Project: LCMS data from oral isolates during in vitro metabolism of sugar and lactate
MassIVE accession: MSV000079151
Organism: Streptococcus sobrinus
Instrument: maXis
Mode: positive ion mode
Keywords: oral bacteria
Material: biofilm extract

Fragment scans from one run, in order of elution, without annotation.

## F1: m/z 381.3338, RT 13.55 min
381.3302, 1.00
379.2957, 0.34
378.7926, 0.10
367.3545, 0.25
366.3719, 0.32
359.3224, 0.16
323.3209, 0.10
314.9908, 0.12
259.2368, 0.15
243.9428, 0.21
231.1729, 0.17
226.9501, 0.15
190.8968, 0.15
187.1074, 0.12
185.8925, 0.15
184.9089, 0.21
172.1118, 0.20
169.9892, 0.32
163.1445, 0.16
159.1178, 0.21
149.1373, 0.17
121.1089, 0.17

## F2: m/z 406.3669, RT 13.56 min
406.3644, 1.00
404.3331, 0.07
404.2527, 0.07
404.2205, 0.08
382.9231, 0.05
368.9955, 0.07
363.9171, 0.07
362.9041, 0.07
358.2107, 0.06
297.2589, 0.05
270.9855, 0.05
264.2696, 0.07
249.1600, 0.08
219.2161, 0.08
215.1774, 0.07
207.1009, 0.09
203.1731, 0.06
200.9552, 0.09
184.0746, 0.13
179.1417, 0.07
154.0230, 0.05
152.0142, 0.19
149.1350, 0.07
149.0426, 0.07
135.1774, 0.07
135.0043, 0.20
125.0055, 0.07
122.0988, 0.06

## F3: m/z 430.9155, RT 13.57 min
429.3659, 0.17
429.3240, 0.18
428.4282, 0.11
428.3298, 0.17
411.3331, 0.09
403.3144, 0.12
401.2684, 0.11
392.3013, 0.11
390.2189, 0.12
368.3841, 0.09
363.9171, 0.14
319.1870, 0.09
304.9772, 0.13
287.1452, 0.15
262.1483, 0.10
259.2018, 0.13
235.1448, 0.14
229.2315, 0.13
227.9517, 0.11
226.9515, 1.00
217.2082, 0.12
211.1531, 0.15
208.8948, 0.09
201.1612, 0.13
195.1299, 0.10
158.9618, 0.38
114.0913, 0.13
90.9736, 0.11

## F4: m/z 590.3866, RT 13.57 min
590.3831, 1.00
588.5436, 0.26
588.4769, 0.12
588.3977, 0.09
550.1436, 0.08
477.4088, 0.08
422.2256, 0.08
401.2623, 0.19
375.2519, 0.30
370.1968, 0.08
328.3217, 0.09
309.3300, 0.11
272.1897, 0.08
269.2362, 0.08
265.9708, 0.08
260.9460, 0.08
250.1853, 0.12
245.2269, 0.08
216.1431, 0.09
216.0804, 0.08
210.0960, 0.08
174.0902, 0.08
173.0786, 0.34
171.0705, 0.09
158.9623, 0.08
151.1264, 0.09
150.1266, 0.55
136.1152, 0.10

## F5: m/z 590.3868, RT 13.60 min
588.5487, 0.22
588.4709, 0.12
587.4700, 0.14
549.4344, 0.11
547.4814, 0.13
527.3577, 0.11
512.5009, 0.10
489.4286, 0.10
376.2458, 0.15
375.2436, 0.17
339.2914, 0.11
331.1585, 0.13
316.2392, 0.13
310.3074, 0.18
297.2554, 0.10
283.9873, 0.11
226.9562, 0.11
206.1055, 0.13
204.0887, 0.13
194.9993, 0.11
174.0797, 0.10
173.0778, 1.00
164.1478, 0.10
150.1271, 0.92
137.1303, 0.12
136.1120, 0.10
122.0988, 0.14
120.0840, 0.12

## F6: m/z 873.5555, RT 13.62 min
873.5560, 1.00
870.5623, 0.16
659.3416, 0.15
617.3267, 0.24
556.3176, 0.11
521.3102, 0.11
519.2901, 0.11
459.3252, 0.18
457.2683, 0.22
456.2088, 0.16
454.3050, 0.11
454.2139, 0.12
452.3663, 0.19
451.3482, 0.15
450.3323, 0.19
442.2996, 0.14
441.2963, 0.18
425.3021, 0.11
413.3617, 0.11
396.8989, 0.12
352.8931, 0.15
347.1814, 0.13
309.1444, 0.11
261.1277, 0.12
244.2368, 0.11
217.1055, 0.12
173.0126, 0.12
150.1314, 0.11

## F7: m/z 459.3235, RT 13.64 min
459.3233, 1.00
457.4599, 0.19
457.4067, 0.13
457.2711, 0.23
456.4620, 0.12
456.3560, 0.14
456.3262, 0.13
455.0178, 0.14
421.3343, 0.13
421.0116, 0.16
420.2891, 0.19
418.3972, 0.16
417.3055, 0.27
417.2683, 0.30
416.3003, 0.17
401.2442, 0.12
396.1458, 0.12
330.2318, 0.18
322.3126, 0.17
310.3077, 0.14
297.2827, 0.15
253.1369, 0.18
205.1607, 0.13
197.9953, 0.13
163.1293, 0.19
158.9647, 0.14
149.1373, 0.14
124.1214, 0.19

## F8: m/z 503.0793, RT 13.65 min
501.5209, 0.06
501.4329, 0.09
501.3991, 0.10
501.2499, 0.12
500.4253, 0.07
491.9411, 0.08
481.3038, 0.06
465.3647, 0.16
465.3198, 0.09
464.3559, 0.37
463.3536, 1.00
463.2864, 0.06
462.3459, 0.24
461.3381, 0.36
460.3638, 0.09
460.3285, 0.06
459.3237, 0.17
441.2970, 0.09
437.4055, 0.06
335.1286, 0.10
334.1279, 0.23
268.2931, 0.06
204.0859, 0.18
174.1242, 0.06
168.9943, 0.06
167.9937, 0.11
91.0552, 0.08
60.9859, 0.06

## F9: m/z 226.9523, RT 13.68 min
225.2054, 0.52
211.0748, 0.38
184.9873, 0.51
184.2139, 0.31
181.9842, 0.21
171.0130, 0.37
166.1783, 0.51
158.9621, 0.42
138.1364, 0.50
116.9704, 0.55
114.0912, 0.47
98.1048, 1.00

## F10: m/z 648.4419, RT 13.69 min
648.4429, 1.00
646.6188, 0.26
646.5221, 0.44
646.4614, 0.29
645.9841, 0.19
645.6158, 0.21
645.4473, 0.25
628.7609, 0.19
612.4500, 0.22
607.4887, 0.30
601.5746, 0.21
549.2983, 0.21
464.9240, 0.19
441.2951, 0.22
378.9163, 0.20
359.2199, 0.29
359.1223, 0.21
355.1770, 0.20
338.1555, 0.19
317.2340, 0.20
313.2870, 0.20
310.3175, 0.22
282.2758, 0.19
242.0023, 0.19
237.0037, 0.19
226.9483, 0.20
151.1270, 0.19
150.1257, 0.67

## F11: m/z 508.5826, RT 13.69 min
508.5787, 0.59
506.4706, 0.32
506.3914, 0.18
505.7510, 0.08
505.4914, 0.09
494.3715, 0.10
477.3256, 0.09
471.3666, 0.08
471.1065, 0.08
470.3423, 0.10
467.4162, 0.08
465.3309, 0.08
464.3521, 0.10
449.3551, 0.08
442.2999, 0.37
441.2961, 1.00
383.3221, 0.08
325.1233, 0.08
302.9435, 0.08
283.2594, 0.18
269.1281, 0.08
268.2897, 0.07
229.2373, 0.09
223.1494, 0.08
199.9659, 0.08
188.0995, 0.09
151.1270, 0.08
135.0037, 0.09

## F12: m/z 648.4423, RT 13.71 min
648.4417, 1.00
646.6120, 0.20
646.5100, 0.22
646.4592, 0.39
645.5097, 0.22
645.4515, 0.41
644.5983, 0.26
443.8918, 0.16
440.1470, 0.16
433.2947, 0.24
412.2211, 0.16
401.1962, 0.18
375.2296, 0.20
361.2246, 0.17
360.2245, 0.21
319.1724, 0.18
299.9937, 0.16
282.0933, 0.49
264.2693, 0.26
226.9484, 0.25
216.9206, 0.17
210.0900, 0.17
201.0904, 0.20
167.9997, 0.17
151.1246, 0.17
150.1272, 0.55
136.1090, 0.21
135.1043, 0.22

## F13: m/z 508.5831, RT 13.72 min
508.5816, 0.74
506.4687, 0.32
505.4568, 0.12
490.3223, 0.07
468.3262, 0.09
465.3705, 0.11
444.2986, 0.07
442.3007, 0.37
441.2973, 1.00
421.2116, 0.08
371.9446, 0.07
311.2976, 0.07
257.2731, 0.07
256.2621, 0.08
256.2080, 0.07
241.2661, 0.07
233.0649, 0.08
172.1155, 0.13
158.9747, 0.07
157.1382, 0.07
156.1394, 0.11
150.1281, 0.08
136.1113, 0.07
135.0037, 0.08
124.1191, 0.07
119.0871, 0.07
116.0467, 0.08
96.1026, 0.07

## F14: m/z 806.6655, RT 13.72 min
804.5617, 0.12
773.1400, 0.10
639.5260, 0.12
631.4888, 0.08
600.8867, 0.12
535.4958, 0.10
492.4928, 0.08
457.2618, 0.09
449.0431, 0.09
447.2736, 0.10
443.3036, 0.13
442.3019, 0.58
441.4350, 0.08
441.2982, 1.00
431.9147, 0.08
417.0682, 0.11
388.3468, 0.10
365.1364, 0.15
341.0933, 0.09
327.2980, 0.09
315.1577, 0.10
235.1263, 0.08
227.9525, 0.08
226.9549, 0.08
217.1083, 0.08
183.1001, 0.11
151.1320, 0.10
150.1303, 0.15

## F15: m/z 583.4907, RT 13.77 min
583.4894, 1.00
581.5677, 0.08
581.4606, 0.07
581.4006, 0.09
581.3586, 0.10
554.4600, 0.06
545.4727, 0.09
545.3874, 0.11
544.4677, 0.08
541.4492, 0.10
541.2681, 0.06
346.1622, 0.06
311.2859, 0.07
301.1934, 0.06
293.1485, 0.06
278.1582, 0.06
269.2294, 0.06
268.2897, 0.07
226.9470, 0.06
204.0987, 0.06
184.8845, 0.06
165.9783, 0.06
164.0201, 0.07
162.1141, 0.06
150.1272, 0.25
136.1160, 0.06
130.1584, 0.08
122.1009, 0.06

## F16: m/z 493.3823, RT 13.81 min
493.3787, 1.00
491.4232, 0.05
491.3730, 0.05
491.3205, 0.02
491.2777, 0.02
491.1963, 0.02
490.4429, 0.03
490.2519, 0.02
477.3345, 0.02
455.3236, 0.02
455.1217, 0.02
453.3183, 0.02
452.3537, 0.03
451.3597, 0.03
450.9810, 0.02
450.3825, 0.02
449.3325, 0.04
341.1449, 0.02
298.3542, 0.02
282.2793, 0.12
270.3151, 0.02
226.9503, 0.01
220.9165, 0.02
218.9126, 0.02
212.1096, 0.02
197.1226, 0.02
127.1417, 0.01
116.0532, 0.02

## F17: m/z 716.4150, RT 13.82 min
716.4151, 1.00
714.5972, 0.12
714.5506, 0.11
714.3664, 0.16
713.4777, 0.13
712.7078, 0.09
700.5666, 0.09
698.5530, 0.25
577.5073, 0.09
536.5059, 0.12
464.1136, 0.09
447.9046, 0.14
444.8737, 0.09
416.2556, 0.09
326.8914, 0.09
309.2633, 0.09
308.3121, 0.11
264.2675, 0.14
259.1119, 0.11
252.2701, 0.09
212.1200, 0.10
189.1367, 0.10
184.0709, 0.11
158.9647, 0.09
152.1049, 0.09
151.1296, 0.16
150.1268, 0.33
136.1183, 0.13

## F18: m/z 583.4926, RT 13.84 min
583.4893, 1.00
581.5500, 0.06
581.4722, 0.12
581.4020, 0.06
580.9226, 0.06
580.7451, 0.06
580.4853, 0.08
541.4344, 0.05
500.3995, 0.05
421.3713, 0.06
381.1374, 0.06
378.9207, 0.06
302.2169, 0.05
282.2778, 0.07
264.2631, 0.06
229.1532, 0.05
206.0969, 0.05
199.0329, 0.06
182.0891, 0.05
174.0875, 0.05
151.1321, 0.05
150.1277, 0.38
141.8973, 0.05
140.1414, 0.06
135.0016, 0.05
131.0878, 0.07
122.0944, 0.05
105.0378, 0.05

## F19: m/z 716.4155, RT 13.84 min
716.4133, 1.00
713.5624, 0.11
699.5586, 0.19
698.5587, 0.22
679.4891, 0.09
588.5455, 0.15
579.4318, 0.09
577.5245, 0.13
555.5107, 0.09
536.5010, 0.23
473.0010, 0.09
448.2258, 0.08
440.1349, 0.10
366.1816, 0.13
362.3584, 0.10
323.1100, 0.11
299.9998, 0.09
282.2795, 0.13
265.2746, 0.16
264.2691, 0.37
252.2707, 0.11
243.1757, 0.09
190.1634, 0.11
172.1196, 0.09
161.1073, 0.10
151.1346, 0.09
150.1283, 0.36
135.1044, 0.08

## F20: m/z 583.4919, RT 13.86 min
583.4899, 1.00
581.4904, 0.14
581.3754, 0.08
580.8413, 0.06
580.5753, 0.12
564.4684, 0.07
545.4539, 0.09
543.4609, 0.07
517.7089, 0.06
448.8160, 0.06
381.1322, 0.06
379.9194, 0.10
337.1321, 0.08
320.2404, 0.07
315.0053, 0.11
302.1548, 0.07
294.1447, 0.06
282.2832, 0.06
280.2736, 0.08
243.2179, 0.06
217.1232, 0.07
184.8848, 0.06
169.9972, 0.08
168.0051, 0.07
151.1377, 0.07
150.1281, 0.36
136.1096, 0.06
134.9992, 0.09

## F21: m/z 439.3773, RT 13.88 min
439.3750, 1.00
437.3999, 0.06
437.3519, 0.09
437.2362, 0.04
436.3683, 0.03
421.3523, 0.03
398.3600, 0.04
395.3317, 0.04
393.3542, 0.04
353.2445, 0.04
352.3847, 0.03
352.2789, 0.04
350.3687, 0.03
341.2331, 0.04
338.2544, 0.05
283.2866, 0.03
282.2893, 0.03
243.9475, 0.03
234.8975, 0.04
217.1611, 0.03
215.1772, 0.04
206.0824, 0.04
204.1301, 0.04
189.1602, 0.04
174.1494, 0.04
172.1117, 0.04
135.0015, 0.03
121.0673, 0.04

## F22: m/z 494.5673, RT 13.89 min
494.5658, 1.00
492.4469, 0.09
491.8042, 0.02
478.4250, 0.02
456.3404, 0.04
455.3280, 0.02
453.3570, 0.02
453.3213, 0.03
452.3768, 0.02
451.3582, 0.04
434.3233, 0.03
406.3335, 0.02
376.2945, 0.02
310.3214, 0.02
291.2299, 0.02
286.0197, 0.02
282.2859, 0.02
271.3169, 0.03
270.3134, 0.04
268.3029, 0.03
257.9919, 0.02
243.2967, 0.03
233.1439, 0.03
231.2062, 0.02
227.1150, 0.03
226.9561, 0.02
197.1281, 0.02
158.9675, 0.03

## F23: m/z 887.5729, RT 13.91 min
887.5728, 1.00
726.5345, 0.07
659.3607, 0.09
632.3341, 0.16
631.3386, 0.16
546.8243, 0.07
500.2844, 0.06
471.1004, 0.08
467.1064, 0.08
466.5211, 0.07
463.3504, 0.07
462.3357, 0.07
461.3356, 0.09
451.3486, 0.08
447.3366, 0.08
429.2386, 0.06
365.0983, 0.08
294.9435, 0.06
270.9777, 0.07
226.9536, 0.06
217.9418, 0.06
217.1053, 0.06
190.9324, 0.07
172.1129, 0.07
145.0509, 0.06
138.1294, 0.06
138.0920, 0.08
136.1066, 0.07

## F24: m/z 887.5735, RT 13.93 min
887.5679, 1.00
885.7156, 0.30
885.4219, 0.19
816.7516, 0.19
804.5521, 0.19
684.8475, 0.20
660.3476, 0.21
632.3145, 0.20
631.3325, 0.26
616.5705, 0.19
583.8565, 0.19
560.8043, 0.18
473.1120, 0.38
469.2984, 0.19
462.3513, 0.22
462.3230, 0.19
439.1372, 0.19
436.1978, 0.21
411.1107, 0.26
362.9267, 0.18
271.9761, 0.21
270.9875, 0.20
226.9485, 0.73
204.1044, 0.18
164.9294, 0.18
164.0685, 0.19
150.1256, 0.22
135.1101, 0.21

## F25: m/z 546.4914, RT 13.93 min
546.4898, 1.00
544.4715, 0.31
544.4011, 0.09
543.4363, 0.14
527.3983, 0.09
505.4329, 0.08
505.3549, 0.08
504.3467, 0.08
503.9669, 0.11
487.3888, 0.10
477.4200, 0.11
477.3387, 0.11
466.2982, 0.08
329.2885, 0.08
296.0417, 0.10
287.1146, 0.08
284.2822, 0.10
261.1501, 0.08
246.0782, 0.08
231.1759, 0.09
226.9424, 0.11
217.1083, 0.12
182.0943, 0.10
175.1419, 0.09
150.1274, 0.40
136.1090, 0.09
120.0861, 0.09
107.9684, 0.09

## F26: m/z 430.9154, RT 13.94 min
429.3397, 0.25
429.3326, 0.23
429.3163, 0.13
429.2345, 0.09
428.4213, 0.12
428.3320, 0.14
428.2826, 0.08
428.2353, 0.10
390.3875, 0.08
386.2032, 0.19
362.9341, 0.13
352.2165, 0.10
303.1480, 0.12
278.1548, 0.12
267.9834, 0.15
266.1750, 0.12
250.1598, 0.09
228.9451, 0.10
227.9525, 0.25
226.9520, 1.00
215.1801, 0.14
186.9277, 0.16
182.8955, 0.15
160.9707, 0.11
158.9650, 0.47
137.8396, 0.08
116.0532, 0.14
83.0795, 0.13

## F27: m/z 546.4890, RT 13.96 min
546.4836, 1.00
544.4886, 0.24
544.4127, 0.07
544.2658, 0.15
543.2440, 0.14
523.3248, 0.06
516.4230, 0.06
509.3597, 0.06
508.5417, 0.10
507.4444, 0.08
507.3557, 0.07
505.4277, 0.06
504.4160, 0.11
487.3874, 0.06
413.2724, 0.08
409.8971, 0.06
381.1046, 0.06
362.9228, 0.06
240.2317, 0.07
216.9236, 0.20
210.0929, 0.06
206.1110, 0.07
203.1843, 0.07
151.1286, 0.08
150.1275, 0.31
136.1183, 0.11
135.0047, 0.07
107.0461, 0.07

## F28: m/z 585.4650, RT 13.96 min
585.4663, 0.91
583.4863, 0.44
583.4459, 0.29
583.1839, 0.14
582.5859, 0.26
582.5085, 0.20
580.2460, 0.14
568.4844, 0.15
545.4681, 0.13
543.4573, 0.23
512.3698, 0.13
449.9841, 0.13
383.1002, 0.17
362.9341, 0.14
311.3070, 0.16
310.3100, 0.29
301.2107, 0.21
297.2826, 0.15
284.2990, 0.14
284.2066, 0.25
283.2789, 0.14
282.2806, 0.28
226.9500, 0.17
158.9596, 0.13
156.1403, 0.16
155.0446, 0.15
150.1253, 1.00
135.1046, 0.16

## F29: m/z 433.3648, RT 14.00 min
433.3649, 1.00
431.3525, 0.07
431.3155, 0.11
431.2204, 0.08
430.3365, 0.07
418.3494, 0.06
390.3603, 0.08
373.3363, 0.16
347.2741, 0.06
316.1400, 0.07
280.2101, 0.09
266.2759, 0.07
265.1016, 0.07
251.1741, 0.08
235.1264, 0.09
233.1379, 0.07
227.9677, 0.09
226.9531, 0.24
180.0939, 0.09
172.1158, 0.09
169.9893, 0.07
168.9996, 0.09
167.9946, 0.08
150.1306, 0.09
138.1366, 0.10
129.9872, 0.07
107.0873, 0.10
90.9774, 0.08

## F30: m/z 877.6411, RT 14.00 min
877.6364, 1.00
874.6304, 0.10
873.6007, 0.11
844.5817, 0.08
748.6245, 0.10
744.8557, 0.09
722.5764, 0.10
689.3552, 0.10
602.4542, 0.11
583.8762, 0.10
576.2789, 0.09
573.8450, 0.08
553.5188, 0.09
515.4469, 0.10
467.5276, 0.09
441.1458, 0.14
433.3709, 0.11
366.1261, 0.09
362.9305, 0.09
315.1994, 0.09
311.9220, 0.09
310.2722, 0.14
295.1454, 0.11
280.2900, 0.10
226.9524, 0.10
194.1192, 0.08
151.1492, 0.10
150.1256, 0.11

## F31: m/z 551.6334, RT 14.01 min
551.6308, 1.00
549.7094, 0.10
549.6276, 0.08
549.5190, 0.33
549.4291, 0.16
549.2928, 0.15
548.5171, 0.16
548.4370, 0.09
529.4120, 0.09
513.4124, 0.14
512.3605, 0.09
511.3986, 0.32
511.2849, 0.09
510.3943, 0.09
509.3740, 0.13
508.5457, 0.38
454.3601, 0.08
356.0292, 0.08
298.3522, 0.16
221.1118, 0.08
215.1306, 0.09
199.1031, 0.08
197.1170, 0.10
184.8846, 0.10
150.1274, 0.12
147.0835, 0.08
144.0652, 0.12
134.9992, 0.09

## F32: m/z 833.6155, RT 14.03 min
833.6102, 1.00
832.0621, 0.09
831.6407, 0.17
831.5917, 0.09
830.4388, 0.10
829.6797, 0.09
829.4332, 0.09
805.2979, 0.10
767.5803, 0.11
765.5520, 0.12
764.5662, 0.16
763.5599, 0.23
715.5373, 0.12
696.9473, 0.09
670.6497, 0.16
623.3884, 0.09
366.2556, 0.09
340.1936, 0.09
313.0689, 0.12
295.1898, 0.11
282.2793, 0.09
265.9559, 0.09
249.1097, 0.09
245.1115, 0.09
186.1233, 0.09
150.1270, 0.24
141.0877, 0.09
137.1116, 0.09

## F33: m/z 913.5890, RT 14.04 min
913.5869, 1.00
911.7271, 0.06
848.6617, 0.06
825.4773, 0.05
752.5338, 0.06
751.5262, 0.05
713.3988, 0.05
686.3799, 0.10
685.3739, 0.08
644.4984, 0.05
632.3377, 0.15
631.3332, 0.17
620.3610, 0.05
609.3663, 0.06
573.0204, 0.05
446.4072, 0.06
316.8905, 0.05
265.9610, 0.06
263.2287, 0.05
255.1644, 0.05
244.9371, 0.05
226.9471, 0.05
217.1084, 0.06
216.9061, 0.06
184.8900, 0.05
173.1173, 0.06
150.1317, 0.07
145.0462, 0.07

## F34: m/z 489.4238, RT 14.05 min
489.4215, 1.00
487.5173, 0.19
487.3967, 0.36
487.2602, 0.14
486.4183, 0.18
451.0403, 0.14
450.3390, 0.13
449.3856, 0.20
449.3424, 0.18
448.9801, 0.16
447.4254, 0.17
416.3369, 0.13
397.3946, 0.13
349.2165, 0.18
286.9495, 0.17
286.9023, 0.16
286.0266, 0.14
232.2059, 0.13
226.9547, 0.22
216.9237, 0.34
203.1787, 0.13
200.9551, 0.13
172.1184, 0.16
167.9935, 0.28
158.9697, 0.16
137.1349, 0.18
137.1116, 0.16
128.9568, 0.14

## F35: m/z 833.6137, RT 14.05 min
833.6119, 1.00
832.0482, 0.13
831.6075, 0.20
830.5817, 0.14
794.4685, 0.22
766.5700, 0.16
765.5538, 0.27
763.5709, 0.22
687.6580, 0.13
676.9699, 0.14
669.9615, 0.15
583.4578, 0.13
469.9197, 0.13
438.2912, 0.14
379.9982, 0.14
374.0858, 0.14
346.2179, 0.13
329.2453, 0.14
323.1636, 0.13
310.2827, 0.14
302.2133, 0.14
241.2044, 0.14
226.9522, 0.24
218.1036, 0.13
173.0774, 0.13
152.1344, 0.13
150.1232, 0.19
109.1048, 0.12

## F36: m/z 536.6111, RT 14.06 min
536.6063, 1.00
534.7227, 0.10
534.5027, 0.40
534.4086, 0.17
534.3224, 0.10
533.4737, 0.16
533.4221, 0.13
499.4026, 0.12
499.2781, 0.11
498.3688, 0.14
497.3741, 0.22
496.3635, 0.14
495.3731, 0.12
491.4302, 0.15
421.3303, 0.12
396.3598, 0.09
366.3679, 0.23
339.2252, 0.10
284.3280, 0.13
283.2639, 0.18
282.2816, 0.11
264.2657, 0.09
231.1669, 0.09
194.0139, 0.11
172.1176, 0.09
156.1718, 0.10
151.1467, 0.10
150.1249, 0.15

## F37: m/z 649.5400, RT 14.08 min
649.5375, 0.90
647.6168, 0.20
647.5314, 0.86
647.4761, 0.35
647.4377, 0.37
647.3461, 0.15
646.5522, 0.25
646.5031, 0.15
646.4600, 0.26
610.9887, 0.16
606.5596, 0.15
588.5260, 0.15
393.2715, 0.16
359.2202, 0.20
282.2861, 0.25
264.2704, 0.15
244.9776, 0.15
226.9502, 0.17
218.2036, 0.20
212.1983, 0.16
199.1452, 0.15
198.0906, 0.17
173.1278, 0.19
173.0795, 0.30
151.1330, 0.26
150.1276, 1.00
135.1071, 0.15
118.0470, 0.15

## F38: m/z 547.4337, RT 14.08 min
547.4321, 1.00
545.4907, 0.46
545.3741, 0.38
544.5840, 0.20
544.4803, 0.52
536.7727, 0.19
531.4788, 0.20
527.4764, 0.18
509.1183, 0.20
505.4276, 0.17
489.4241, 0.18
481.2579, 0.19
318.0182, 0.18
309.2075, 0.22
298.3475, 0.17
236.0582, 0.17
212.0215, 0.24
210.1883, 0.18
206.1054, 0.16
172.1159, 0.17
154.0724, 0.19
151.1321, 0.34
150.1261, 0.27
150.0916, 0.16
150.0234, 0.20
136.1114, 0.18
123.0815, 0.19
108.0492, 0.22

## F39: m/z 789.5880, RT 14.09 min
789.5856, 1.00
787.6595, 0.13
787.5977, 0.23
787.3443, 0.12
786.5429, 0.23
723.5485, 0.10
612.3328, 0.10
588.5726, 0.10
586.2642, 0.09
584.1652, 0.10
584.0497, 0.10
561.3284, 0.10
549.2992, 0.12
535.4736, 0.10
523.3301, 0.12
521.3643, 0.11
511.3123, 0.11
508.2523, 0.12
489.2747, 0.10
243.9354, 0.09
226.9504, 0.27
217.1064, 0.18
197.0697, 0.11
173.0938, 0.09
156.1371, 0.10
150.1310, 0.17
135.0062, 0.14
123.1147, 0.10

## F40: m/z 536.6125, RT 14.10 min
536.6104, 1.00
534.5001, 0.54
534.4106, 0.15
533.5552, 0.14
533.3740, 0.12
533.3596, 0.13
499.3905, 0.10
497.3710, 0.24
495.3640, 0.12
493.4435, 0.11
489.4122, 0.17
449.2799, 0.10
406.2833, 0.08
381.3071, 0.09
370.2545, 0.08
366.3699, 0.09
298.3546, 0.10
297.2109, 0.09
282.2764, 0.10
261.2598, 0.10
256.2640, 0.17
227.1692, 0.11
197.1311, 0.09
182.8958, 0.09
158.9598, 0.10
150.1312, 0.22
136.1121, 0.11
132.9859, 0.09

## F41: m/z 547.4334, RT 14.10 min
547.4342, 1.00
545.5787, 0.17
545.4830, 0.51
545.3851, 0.39
544.4739, 0.20
544.3898, 0.19
544.1061, 0.17
509.4285, 0.18
508.5396, 0.23
506.2084, 0.19
503.4199, 0.18
502.4319, 0.18
432.9541, 0.17
415.3186, 0.22
366.4006, 0.17
308.1622, 0.19
303.1218, 0.18
298.3474, 0.69
293.1216, 0.20
283.2467, 0.18
272.2292, 0.18
244.9871, 0.19
210.1855, 0.18
172.1168, 0.26
167.9870, 0.17
151.1273, 0.17
150.1270, 0.69
129.9850, 0.18

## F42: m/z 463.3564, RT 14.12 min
463.3586, 1.00
461.3925, 0.13
461.3366, 0.35
460.3858, 0.14
450.7574, 0.10
448.3522, 0.13
447.3625, 0.09
430.2499, 0.10
422.3483, 0.12
421.3583, 0.14
420.2772, 0.09
420.2038, 0.09
356.2961, 0.11
311.2722, 0.10
283.2667, 0.09
283.2232, 0.11
270.9741, 0.12
265.9546, 0.09
256.9670, 0.10
255.2058, 0.09
242.2832, 0.16
226.9516, 0.09
222.1163, 0.09
168.9970, 0.10
158.9648, 0.09
136.1068, 0.11
135.0154, 0.11
116.0511, 0.12

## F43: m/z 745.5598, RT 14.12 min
745.5609, 1.00
743.6947, 0.09
743.5317, 0.15
743.3030, 0.15
742.4851, 0.09
709.3797, 0.33
704.5444, 0.11
703.8526, 0.09
698.6299, 0.10
693.3533, 0.12
679.4390, 0.10
601.4876, 0.09
500.3907, 0.12
448.2848, 0.10
415.3550, 0.09
406.9593, 0.11
375.1877, 0.09
352.1870, 0.09
307.1567, 0.09
279.0587, 0.10
243.9446, 0.09
212.1201, 0.10
207.0981, 0.10
200.9665, 0.16
176.1444, 0.10
172.1136, 0.09
151.1326, 0.20
150.1284, 0.70

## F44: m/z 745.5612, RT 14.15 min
745.5624, 0.31
743.6613, 0.18
743.5533, 0.16
709.3790, 0.58
706.3993, 0.13
687.5795, 0.15
653.3119, 0.13
643.5689, 0.13
609.2531, 0.13
605.4520, 0.14
583.2702, 0.14
519.5439, 0.13
513.4786, 0.13
463.3207, 0.14
458.3564, 0.15
449.0517, 0.15
444.3911, 0.14
384.1436, 0.13
267.1111, 0.14
246.9313, 0.13
226.9531, 0.15
220.0879, 0.14
217.1011, 0.23
200.9538, 0.13
172.1165, 0.16
150.1271, 1.00
135.1032, 0.15
116.0532, 0.24

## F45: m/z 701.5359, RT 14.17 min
701.5275, 1.00
698.6481, 0.12
697.5353, 0.14
667.7927, 0.14
657.4969, 0.17
637.0220, 0.10
532.3274, 0.09
527.1331, 0.09
430.9048, 0.18
409.0593, 0.10
345.1668, 0.09
325.2202, 0.09
311.1033, 0.11
294.9366, 0.09
232.2119, 0.10
226.9486, 0.34
217.1062, 0.24
216.0831, 0.09
206.0138, 0.18
195.1130, 0.10
173.1167, 0.11
172.1137, 0.30
158.9633, 0.09
150.1287, 0.78
148.1158, 0.12
137.1092, 0.11
135.1032, 0.09
115.0733, 0.10

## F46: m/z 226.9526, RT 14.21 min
225.1367, 0.37
211.1297, 0.55
201.1468, 0.47
199.1225, 0.35
198.1240, 0.22
185.1091, 0.39
184.2041, 0.39
184.0978, 0.26
167.1366, 0.41
161.9646, 0.24
158.9631, 1.00
143.0683, 0.38
138.1411, 0.45
111.1178, 0.39
109.1046, 0.39
90.9773, 0.32

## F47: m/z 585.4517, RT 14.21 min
585.4487, 1.00
583.5045, 0.06
583.4559, 0.05
583.4319, 0.06
582.6042, 0.04
582.5048, 0.03
582.4508, 0.02
545.4742, 0.03
545.3713, 0.03
542.4370, 0.03
539.5191, 0.02
531.4001, 0.03
530.3850, 0.03
529.3909, 0.04
517.4545, 0.03
511.3824, 0.05
379.9203, 0.03
336.2697, 0.03
310.3065, 0.04
283.2872, 0.02
282.2772, 0.04
262.1512, 0.02
249.1628, 0.03
175.0681, 0.03
150.1280, 0.18
145.0882, 0.02
136.1113, 0.04
96.0772, 0.03

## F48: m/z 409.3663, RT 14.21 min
409.3661, 1.00
407.3503, 0.14
407.2684, 0.09
407.2323, 0.05
365.3075, 0.06
364.3192, 0.05
284.2385, 0.05
283.2419, 0.08
270.9778, 0.05
257.2218, 0.05
251.1774, 0.05
244.2148, 0.05
241.1940, 0.05
241.1579, 0.05
232.9038, 0.05
221.1708, 0.05
211.1499, 0.05
207.0233, 0.05
189.1710, 0.05
187.1481, 0.05
185.1280, 0.06
183.1243, 0.06
177.1625, 0.05
173.1250, 0.05
148.1182, 0.05
139.1135, 0.05
137.0416, 0.05
135.0043, 0.06

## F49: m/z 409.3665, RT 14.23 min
409.3647, 1.00
407.3613, 0.11
394.4045, 0.09
382.4108, 0.08
367.0935, 0.09
354.3672, 0.06
344.1506, 0.09
343.2319, 0.07
271.9825, 0.07
245.2190, 0.06
243.2019, 0.07
229.1920, 0.08
221.1737, 0.06
218.9241, 0.07
216.9205, 0.07
216.1883, 0.06
215.1741, 0.07
205.1976, 0.07
201.1693, 0.07
184.8871, 0.08
173.1301, 0.06
163.1495, 0.06
161.1382, 0.07
160.0881, 0.07
159.1227, 0.06
137.1324, 0.06
135.0031, 0.09
131.0875, 0.08

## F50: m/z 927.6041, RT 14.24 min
927.5976, 1.00
925.6152, 0.22
738.5513, 0.17
686.4208, 0.14
685.3717, 0.15
645.3387, 0.22
587.5117, 0.13
519.1987, 0.14
508.3589, 0.16
507.9103, 0.16
436.0728, 0.14
369.4155, 0.21
365.2883, 0.14
365.1523, 0.14
364.9299, 0.14
363.9203, 0.16
362.9212, 0.20
339.0562, 0.13
336.1345, 0.14
314.9905, 0.15
270.9845, 0.25
268.9648, 0.14
267.2182, 0.16
235.1139, 0.15
228.9450, 0.23
226.9458, 0.38
217.1111, 0.13
173.1249, 0.13

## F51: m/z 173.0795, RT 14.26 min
173.0798, 1.00
161.1096, 0.06
160.0983, 0.09
159.0876, 0.10
158.0976, 0.10
154.0871, 0.08
146.0858, 0.10
145.0821, 0.10
134.0919, 0.06
132.0738, 0.13
